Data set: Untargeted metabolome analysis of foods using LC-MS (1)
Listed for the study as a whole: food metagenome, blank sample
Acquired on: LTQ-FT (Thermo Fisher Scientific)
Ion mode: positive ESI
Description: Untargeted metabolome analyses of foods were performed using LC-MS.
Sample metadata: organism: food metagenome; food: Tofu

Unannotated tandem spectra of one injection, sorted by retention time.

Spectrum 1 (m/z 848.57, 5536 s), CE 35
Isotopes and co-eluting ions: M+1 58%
830.401  999 | 831.312  608 | 812.516  439 | 730.396  376 | 690.441  328 | 829.379  144 | 794.592  113 | 747.656  86 | 748.542  79 | 727.468  68 | 551.293  63 | 647.385  55 | 537.082  48 | 431.304  44 | 710.115  37 | 607.617  35 | 309.049  32 | 789.591  29 | 708.445  28 | 519.511  26 | 295.071  24 | 681.675  22 | 675.717  21

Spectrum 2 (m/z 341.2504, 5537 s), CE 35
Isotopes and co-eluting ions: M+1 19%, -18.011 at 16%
325.262  999 | 301.278  73 | 324.338  48 | 307.256  39 | 247.211  37 | 241.129  30 | 123.054  24 | 323.170  24

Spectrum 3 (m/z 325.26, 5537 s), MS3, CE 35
307.363  999 | 247.253  397 | 297.259  231 | 171.118  75 | 249.067  71 | 186.232  55 | 155.179  54 | 116.791  51 | 127.061  48 | 159.506  48 | 283.215  44 | 146.822  40 | 255.200  39 | 143.163  35 | 265.298  31 | 180.818  29 | 144.996  29 | 229.012  21

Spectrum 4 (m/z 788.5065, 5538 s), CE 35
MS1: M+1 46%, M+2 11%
771.240  999 | 753.271  437 | 630.404  260 | 611.476  249 | 612.581  243 | 696.457  215 | 615.583  158 | 532.266  153 | 673.412  145 | 725.740  141 | 633.303  139 | 628.545  103 | 704.246  95 | 735.357  85 | 653.022  83 | 604.453  47 | 521.180  37 | 602.215  26

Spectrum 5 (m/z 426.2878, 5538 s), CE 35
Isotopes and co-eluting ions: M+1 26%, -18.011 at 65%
408.182  999 | 336.207  688 | 409.220  610 | 407.367  411 | 181.005  334 | 338.148  294 | 350.167  227 | 390.932  216 | 297.785  203 | 372.670  199 | 297.042  198 | 318.304  168 | 183.018  164 | 219.264  164 | 383.286  163 | 323.031  144 | 354.267  142 | 203.987  140 | 393.324  111 | 385.363  104 | 312.141  92 | 386.200  91 | 375.318  91 | 364.123  83 | 390.223  70

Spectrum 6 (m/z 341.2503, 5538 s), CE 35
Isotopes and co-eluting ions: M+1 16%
323.208  999 | 121.026  80 | 186.928  74 | 247.196  37 | 239.254  34 | 182.994  33 | 173.076  32 | 234.897  32 | 205.241  30 | 208.932  28 | 159.098  27 | 163.202  27 | 142.979  24 | 154.902  24 | 168.932  23 | 325.331  21

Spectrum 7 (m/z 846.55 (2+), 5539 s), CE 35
828.445  999 | 646.581  606 | 746.421  418 | 728.699  266 | 566.365  199 | 1636.350  176 | 643.723  116 | 1503.726  99 | 688.419  80 | 1156.756  76 | 710.557  76 | 798.211  69 | 552.371  68 | 1422.641  54 | 827.559  50

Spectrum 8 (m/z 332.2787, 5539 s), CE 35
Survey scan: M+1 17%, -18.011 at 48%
314.180  999 | 314.879  797 | 259.250  513 | 279.211  506 | 301.037  422 | 310.936  372 | 203.063  316 | 283.135  288 | 305.006  229 | 169.166  205 | 163.918  178 | 153.839  166 | 290.867  153 | 297.191  152 | 302.181  146 | 227.165  139 | 238.764  128 | 174.130  126 | 260.926  113 | 264.838  107 | 98.900  94 | 247.117  84 | 183.198  77 | 288.058  76 | 287.032  75 | 193.147  71 | 121.139  62 | 213.023  62

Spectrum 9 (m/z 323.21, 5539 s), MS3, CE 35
305.324  999 | 168.913  526 | 295.427  221 | 183.145  195 | 247.319  181 | 154.903  139 | 164.928  88 | 287.277  77 | 291.370  76 | 197.313  72 | 225.370  68 | 124.951  63 | 179.300  59 | 245.185  56 | 255.354  54 | 209.317  51 | 251.018  50 | 133.184  50 | 204.832  49 | 141.303  45 | 217.359  45 | 171.156  44 | 279.409  42 | 303.244  42 | 257.105  39 | 203.203  34 | 105.081  31 | 219.233  30

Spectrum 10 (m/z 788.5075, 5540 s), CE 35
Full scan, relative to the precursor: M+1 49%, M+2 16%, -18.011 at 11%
771.525  999 | 753.549  374 | 770.656  324 | 655.485  322 | 632.379  185 | 611.705  174 | 654.466  152 | 735.088  138 | 612.864  137 | 673.062  116 | 630.316  103 | 633.422  99 | 572.422  76 | 652.504  62 | 734.240  58 | 549.427  56 | 758.014  54 | 614.720  53 | 492.464  42 | 735.974  41 | 670.632  39 | 603.852  37 | 719.636  37 | 731.512  35 | 671.251  35 | 648.523  29 | 594.506  29 | 491.524  28

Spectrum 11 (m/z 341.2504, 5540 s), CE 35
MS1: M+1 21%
323.354  999 | 305.352  65 | 247.177  60 | 172.985  57 | 295.250  43 | 223.153  43 | 313.306  33 | 169.008  30 | 287.290  25 | 203.237  25 | 157.090  25 | 142.934  22 | 145.040  22 | 245.232  22

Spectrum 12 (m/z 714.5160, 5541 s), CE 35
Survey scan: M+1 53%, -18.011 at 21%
696.274  999 | 697.052  483 | 532.682  455 | 695.305  340 | 389.226  336 | 545.633  329 | 521.625  312 | 665.190  305 | 493.434  283 | 598.367  279 | 654.612  262 | 643.309  238 | 419.244  235 | 391.091  226 | 469.271  220 | 629.512  216 | 529.640  214 | 587.351  212 | 272.947  200 | 449.481  199 | 613.533  189 | 626.526  188 | 679.333  183 | 543.823  171 | 359.116  169 | 677.995  167 | 302.376  152 | 554.766  144

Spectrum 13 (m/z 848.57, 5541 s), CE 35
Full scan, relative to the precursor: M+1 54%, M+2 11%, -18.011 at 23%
830.666  999 | 690.366  436 | 730.364  375 | 812.652  345 | 831.551  222 | 419.383  157 | 672.895  111 | 699.480  111 | 727.466  110 | 702.758  95 | 811.888  91 | 748.628  90 | 794.746  78 | 634.380  74 | 549.380  74 | 602.399  66 | 648.300  64 | 770.445  61 | 688.019  59 | 681.258  54 | 520.544  53 | 684.493  49 | 712.543  47 | 516.251  42 | 469.030  38 | 352.938  36 | 586.309  33 | 672.163  31

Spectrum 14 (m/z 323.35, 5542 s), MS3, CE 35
305.363  999 | 169.021  442 | 247.249  432 | 183.043  299 | 287.086  223 | 295.435  217 | 155.205  211 | 245.283  198 | 105.194  148 | 281.066  108 | 244.627  108 | 197.111  94 | 283.297  91 | 229.202  86 | 161.189  83 | 253.434  81 | 277.434  81 | 267.412  59 | 303.482  58 | 243.364  57 | 232.948  55 | 217.371  48 | 279.136  36 | 135.138  36 | 306.200  35 | 287.694  35 | 166.774  33 | 111.028  33

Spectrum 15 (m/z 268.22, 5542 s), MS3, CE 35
212.071  999 | 252.130  57

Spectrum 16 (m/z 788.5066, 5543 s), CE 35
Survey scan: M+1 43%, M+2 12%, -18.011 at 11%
771.384  999 | 753.503  878 | 770.601  335 | 752.754  331 | 612.329  221 | 632.183  218 | 614.488  198 | 629.843  174 | 630.532  161 | 633.365  146 | 735.673  105 | 599.466  92 | 672.268  92 | 604.685  81 | 734.680  65 | 730.301  63 | 349.962  63 | 640.048  62 | 673.332  62 | 751.806  57 | 492.444  54 | 506.178  52 | 591.804  50 | 290.742  50 | 561.987  48 | 532.438  46 | 647.730  44 | 485.556  40

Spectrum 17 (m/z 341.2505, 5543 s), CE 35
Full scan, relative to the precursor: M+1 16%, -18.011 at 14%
323.250  999 | 247.210  72 | 305.235  51 | 295.224  42 | 120.980  42 | 173.015  37 | 299.208  32 | 211.107  28 | 135.108  28 | 183.004  27 | 143.023  27 | 287.144  24 | 197.067  23 | 168.847  20

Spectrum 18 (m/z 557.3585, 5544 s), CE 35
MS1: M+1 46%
539.235  999 | 511.330  705 | 277.228  564 | 231.285  188 | 392.263  183 | 295.229  181 | 521.261  147 | 493.479  132 | 232.192  79 | 540.141  66 | 166.011  56 | 185.141  54 | 492.768  41 | 494.440  35 | 249.191  35 | 263.324  32 | 401.347  32 | 501.077  31 | 528.984  30 | 507.370  27 | 533.784  25 | 460.890  22 | 525.255  22 | 183.997  22 | 270.757  20 | 408.899  20

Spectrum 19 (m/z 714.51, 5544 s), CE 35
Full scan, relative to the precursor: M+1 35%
696.425  999 | 325.205  410 | 697.038  364 | 678.295  361 | 651.759  347 | 559.766  322 | 648.429  320 | 661.417  295 | 523.150  273 | 552.611  262 | 616.369  255 | 561.479  252 | 573.219  245 | 630.868  244 | 421.200  238 | 695.714  235 | 654.322  204 | 367.319  204 | 697.680  202 | 546.971  193 | 637.110  179 | 490.013  158 | 651.003  150 | 473.310  142 | 608.230  138 | 551.453  135 | 671.642  129 | 668.312  126

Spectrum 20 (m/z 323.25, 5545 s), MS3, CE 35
305.452  999 | 157.230  780 | 169.060  726 | 223.245  706 | 247.135  343 | 155.137  182 | 225.214  144

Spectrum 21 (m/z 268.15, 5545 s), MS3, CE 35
212.055  999 | 252.131  82

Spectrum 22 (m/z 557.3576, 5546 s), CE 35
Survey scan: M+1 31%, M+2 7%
539.251  999 | 511.372  706 | 277.165  627 | 521.351  255 | 295.158  211 | 392.157  145 | 493.392  104 | 263.234  96 | 166.023  84 | 231.036  74 | 280.284  60 | 232.118  58 | 186.034  55 | 364.424  48 | 503.312  44 | 494.496  34 | 540.036  27 | 167.148  25 | 524.695  24 | 471.325  23 | 514.721  22 | 383.344  21 | 522.396  20

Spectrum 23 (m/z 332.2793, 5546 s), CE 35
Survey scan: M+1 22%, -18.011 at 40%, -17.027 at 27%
314.148  999 | 279.197  319 | 260.321  275 | 315.227  150 | 221.262  137 | 120.986  120 | 283.072  117 | 255.120  101 | 296.955  90 | 177.025  64 | 252.853  53 | 208.025  49 | 257.315  49 | 207.139  46 | 308.297  43 | 239.255  41 | 109.121  41 | 280.762  39 | 302.109  38 | 164.879  36 | 197.213  34 | 262.100  33 | 268.943  31 | 236.808  29 | 155.114  29 | 236.138  29 | 118.911  27 | 175.991  22

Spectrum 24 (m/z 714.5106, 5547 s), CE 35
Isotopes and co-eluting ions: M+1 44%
661.504  999 | 696.443  935 | 601.573  743 | 632.520  648 | 660.797  633 | 583.970  612 | 678.050  555 | 502.685  486 | 697.336  485 | 683.109  472 | 647.630  449 | 560.440  349 | 573.637  319 | 286.213  286 | 591.706  267 | 671.695  265 | 643.472  255 | 366.169  249 | 627.635  234 | 623.034  224 | 694.817  217 | 616.281  214 | 698.631  211 | 521.391  206 | 615.288  206 | 289.340  202 | 462.952  201 | 695.428  181

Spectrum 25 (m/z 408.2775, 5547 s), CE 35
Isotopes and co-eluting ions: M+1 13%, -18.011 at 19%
390.260  999 | 390.872  668 | 373.197  451 | 279.339  265 | 240.251  219 | 287.037  219 | 221.246  214 | 341.232  185 | 364.371  158 | 377.665  141 | 152.972  135 | 143.048  121 | 130.902  119 | 223.084  92 | 323.148  81 | 315.335  78 | 359.009  51 | 217.234  49

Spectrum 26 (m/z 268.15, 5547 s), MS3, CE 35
212.123  999

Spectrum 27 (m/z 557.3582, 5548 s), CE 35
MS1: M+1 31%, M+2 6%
539.340  999 | 277.058  656 | 511.440  644 | 493.290  239 | 521.278  195 | 165.998  159 | 392.336  128 | 232.206  97 | 295.106  97 | 186.121  89 | 365.211  67 | 263.035  50 | 494.183  50 | 540.548  35 | 410.269  20 | 529.814  20

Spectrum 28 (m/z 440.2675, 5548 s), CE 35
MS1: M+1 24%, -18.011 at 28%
422.303  999 | 423.395  470 | 420.053  470 | 352.780  466 | 425.174  351 | 337.302  333 | 148.948  251 | 213.130  251 | 291.022  244 | 394.156  210 | 147.181  177 | 348.226  170 | 253.247  159 | 295.351  150 | 196.968  136 | 328.245  104

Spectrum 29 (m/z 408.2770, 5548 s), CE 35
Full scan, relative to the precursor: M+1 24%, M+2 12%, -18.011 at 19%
286.813  999 | 390.990  902 | 390.044  881 | 359.287  478 | 372.242  366 | 373.457  313 | 394.202  308 | 151.131  215 | 341.359  205 | 279.241  200 | 183.103  197 | 209.127  180 | 392.356  161 | 354.313  159 | 218.249  159 | 368.187  154 | 124.924  142 | 315.264  121 | 246.757  105 | 239.202  104 | 215.963  91 | 352.216  85 | 255.254  71 | 192.962  57 | 135.139  43

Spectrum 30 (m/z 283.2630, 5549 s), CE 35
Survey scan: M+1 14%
265.246  999 | 247.192  407 | 225.113  153 | 149.031  83 | 100.921  78 | 182.967  70 | 239.201  69 | 94.954  57 | 137.003  53 | 121.134  48 | 190.988  48 | 165.080  47 | 150.983  46 | 135.040  45 | 177.048  40 | 123.103  35 | 161.180  35 | 138.995  33 | 180.858  27 | 213.228  25 | 242.062  24 | 207.255  23 | 107.031  22 | 259.292  21 | 166.962  20

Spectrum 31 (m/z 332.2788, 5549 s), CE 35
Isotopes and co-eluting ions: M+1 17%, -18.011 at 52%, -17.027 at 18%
315.095  999 | 297.076  936 | 313.976  761 | 283.162  421 | 300.897  405 | 272.060  399 | 146.170  325 | 239.144  243 | 157.186  163 | 183.052  152 | 197.176  131 | 241.224  107 | 253.016  106 | 123.099  72 | 213.970  65 | 113.033  58 | 227.009  54 | 278.771  49 | 244.215  49 | 261.306  39

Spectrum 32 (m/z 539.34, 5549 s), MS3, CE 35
511.309  999 | 521.306  365 | 493.203  311 | 186.235  142 | 503.394  89 | 277.172  64 | 484.829  40 | 392.341  34 | 511.950  32 | 465.586  29 | 430.516  26 | 232.145  26 | 347.523  22

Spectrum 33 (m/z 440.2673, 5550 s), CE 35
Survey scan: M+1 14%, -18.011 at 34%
422.287  999 | 421.412  366 | 423.100  272 | 295.079  219 | 391.183  195 | 404.765  138 | 179.218  123 | 323.125  105 | 431.154  91 | 374.831  89 | 169.106  87 | 327.334  86 | 382.327  82 | 146.903  79 | 221.253  73 | 357.321  71 | 130.961  70 | 362.223  69 | 217.147  68 | 162.877  67 | 363.008  64 | 257.146  56 | 387.220  54 | 381.398  54 | 406.315  53 | 215.205  50 | 231.217  49 | 425.245  46

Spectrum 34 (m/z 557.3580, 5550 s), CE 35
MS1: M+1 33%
539.283  999 | 540.375  558 | 277.145  549 | 278.183  317 | 521.296  295 | 511.253  254 | 512.231  225 | 295.241  157 | 232.220  128 | 166.143  111 | 393.678  105 | 392.221  101 | 494.511  82 | 365.313  66 | 522.254  61 | 392.942  49 | 264.068  44 | 523.285  44 | 386.391  37 | 263.321  37 | 366.395  34 | 260.251  31 | 259.144  29 | 231.158  27 | 346.302  24 | 503.191  24 | 442.454  23 | 466.305  22

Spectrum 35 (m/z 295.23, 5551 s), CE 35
277.181  999 | 259.215  34 | 235.241  25 | 160.928  24 | 267.120  21

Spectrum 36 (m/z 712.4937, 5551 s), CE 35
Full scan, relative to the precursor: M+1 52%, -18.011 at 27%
541.392  999 | 683.685  884 | 650.839  871 | 562.813  762 | 538.286  617 | 694.726  545 | 612.198  522 | 627.722  495 | 421.418  476 | 695.396  465 | 626.540  421 | 398.046  389 | 577.566  381 | 306.193  349 | 608.437  316 | 609.496  273 | 641.920  263 | 693.932  262 | 469.476  242 | 677.444  233 | 659.475  228 | 563.545  189 | 646.071  184 | 547.247  183 | 653.735  154

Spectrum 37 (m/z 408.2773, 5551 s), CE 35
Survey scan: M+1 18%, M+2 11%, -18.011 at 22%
390.980  999 | 390.254  852 | 281.304  355 | 359.137  325 | 343.154  310 | 189.229  272 | 341.200  250 | 245.286  240 | 193.138  200 | 200.985  191 | 177.086  190 | 305.199  175 | 331.309  171 | 239.101  166 | 126.958  165 | 339.129  132 | 259.322  128 | 230.947  112 | 327.176  112 | 286.872  111 | 322.332  110 | 362.339  106 | 158.958  105 | 316.225  102 | 302.894  95 | 273.046  79 | 182.871  74 | 318.817  72

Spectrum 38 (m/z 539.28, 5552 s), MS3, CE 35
511.425  999 | 521.312  412 | 493.080  207 | 232.036  129 | 185.800  70 | 503.447  58 | 263.451  57 | 337.455  32 | 466.450  29 | 399.372  28 | 392.432  26 | 365.541  24 | 374.368  24

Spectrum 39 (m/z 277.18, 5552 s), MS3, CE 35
259.251  999 | 241.249  653 | 149.164  516 | 161.016  354 | 221.144  350 | 163.007  337 | 135.091  323 | 207.175  254 | 231.218  251 | 235.254  243 | 195.151  232 | 185.158  226 | 175.182  198 | 199.228  193 | 193.133  172 | 217.357  168 | 171.277  149 | 219.171  129 | 190.983  128 | 120.990  128 | 151.172  122 | 176.848  115 | 189.202  113 | 92.984  113 | 173.251  85 | 118.990  79 | 249.152  78 | 179.035  71

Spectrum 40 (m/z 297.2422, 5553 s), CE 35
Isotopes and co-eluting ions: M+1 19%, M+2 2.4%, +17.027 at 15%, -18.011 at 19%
279.160  999 | 239.210  79 | 221.169  34 | 197.045  28 | 255.213  21 | 261.148  21

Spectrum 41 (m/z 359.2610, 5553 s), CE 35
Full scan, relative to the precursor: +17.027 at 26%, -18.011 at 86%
341.399  999 | 265.143  302 | 323.224  133 | 289.076  52 | 136.919  43 | 314.376  38 | 331.059  30 | 315.252  25

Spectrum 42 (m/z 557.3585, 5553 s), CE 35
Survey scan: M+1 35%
540.432  999 | 539.309  833 | 511.544  666 | 277.094  359 | 493.385  340 | 232.101  236 | 522.305  190 | 514.695  189 | 393.336  168 | 296.219  138 | 375.385  129 | 523.581  127 | 392.702  121 | 436.920  92 | 186.136  88 | 541.387  56 | 500.319  51 | 388.329  45

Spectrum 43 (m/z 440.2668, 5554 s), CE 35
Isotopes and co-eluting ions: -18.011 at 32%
422.183  999 | 353.329  400 | 404.828  347 | 277.269  303 | 197.123  225 | 421.169  203 | 394.027  198 | 386.757  182 | 187.179  181 | 258.065  173 | 391.027  157 | 374.652  110 | 281.218  101 | 189.161  97 | 399.232  92 | 422.854  90 | 310.973  89 | 124.999  88 | 301.038  86 | 371.777  84 | 265.280  81 | 181.209  78 | 133.065  77 | 425.118  77 | 194.117  74 | 158.148  69 | 163.064  67 | 369.256  63

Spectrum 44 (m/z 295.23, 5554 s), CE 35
277.263  999 | 259.161  42 | 207.171  22 | 151.163  21 | 267.138  20

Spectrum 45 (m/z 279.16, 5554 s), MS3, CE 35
261.219  999 | 221.248  491 | 243.276  416 | 168.885  197 | 164.975  185 | 237.236  175 | 203.244  172 | 183.093  139 | 137.011  137 | 94.852  134 | 134.939  116 | 223.143  104 | 151.110  99 | 108.963  92 | 194.955  86 | 163.118  84 | 161.019  83 | 149.214  76 | 209.223  76 | 235.267  63 | 144.835  55 | 98.954  54 | 155.062  51 | 118.992  48 | 179.133  42 | 132.956  41 | 147.130  41 | 181.349  37

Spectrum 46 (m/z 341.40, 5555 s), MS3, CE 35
251.314  999 | 247.214  839 | 323.182  818 | 233.153  401 | 258.979  187 | 134.869  153 | 225.628  151 | 104.822  148 | 217.284  96 | 151.019  91 | 273.271  77 | 144.869  77 | 187.129  77 | 132.981  72 | 201.132  46 | 122.780  34

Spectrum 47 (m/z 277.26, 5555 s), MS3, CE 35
259.117  999 | 241.227  425 | 134.996  369 | 149.051  271 | 235.201  221 | 163.082  177 | 221.188  168 | 231.226  166 | 189.111  162 | 195.066  142 | 207.142  136 | 161.234  118 | 249.274  113 | 173.080  110 | 185.156  108 | 121.065  105 | 177.180  105 | 203.191  82 | 159.236  76 | 127.310  69 | 147.020  67 | 213.464  65 | 157.138  61 | 166.872  41 | 94.955  39 | 118.945  39 | 132.948  35 | 154.798  34

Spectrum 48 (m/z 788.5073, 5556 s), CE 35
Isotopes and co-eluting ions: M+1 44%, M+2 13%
770.263  999 | 752.403  600 | 629.682  313 | 632.354  152 | 491.404  108 | 709.497  100 | 653.862  89 | 269.270  88 | 734.342  86 | 611.400  85 | 252.173  74 | 637.579  73 | 547.387  69 | 603.459  58 | 599.628  50 | 753.489  47 | 614.447  43 | 751.536  40 | 646.148  37 | 623.196  33 | 672.442  28 | 505.406  24

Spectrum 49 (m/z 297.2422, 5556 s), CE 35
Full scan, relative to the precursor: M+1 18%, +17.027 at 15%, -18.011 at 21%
279.222  999 | 239.188  85 | 139.035  35 | 197.145  34 | 237.178  24 | 221.158  21

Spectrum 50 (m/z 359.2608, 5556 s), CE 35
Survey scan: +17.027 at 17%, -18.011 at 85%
341.379  999 | 251.269  330 | 261.277  48 | 323.243  38 | 204.863  30 | 316.213  22

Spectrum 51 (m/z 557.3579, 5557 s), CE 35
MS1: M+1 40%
539.245  999 | 277.227  539 | 512.428  343 | 540.160  314 | 511.341  266 | 296.036  252 | 522.528  223 | 521.398  186 | 494.226  184 | 232.036  132 | 467.664  130 | 278.159  129 | 252.068  126 | 393.204  97 | 491.516  97 | 392.152  97 | 508.590  81 | 295.024  63 | 166.215  46 | 523.395  32 | 338.878  26
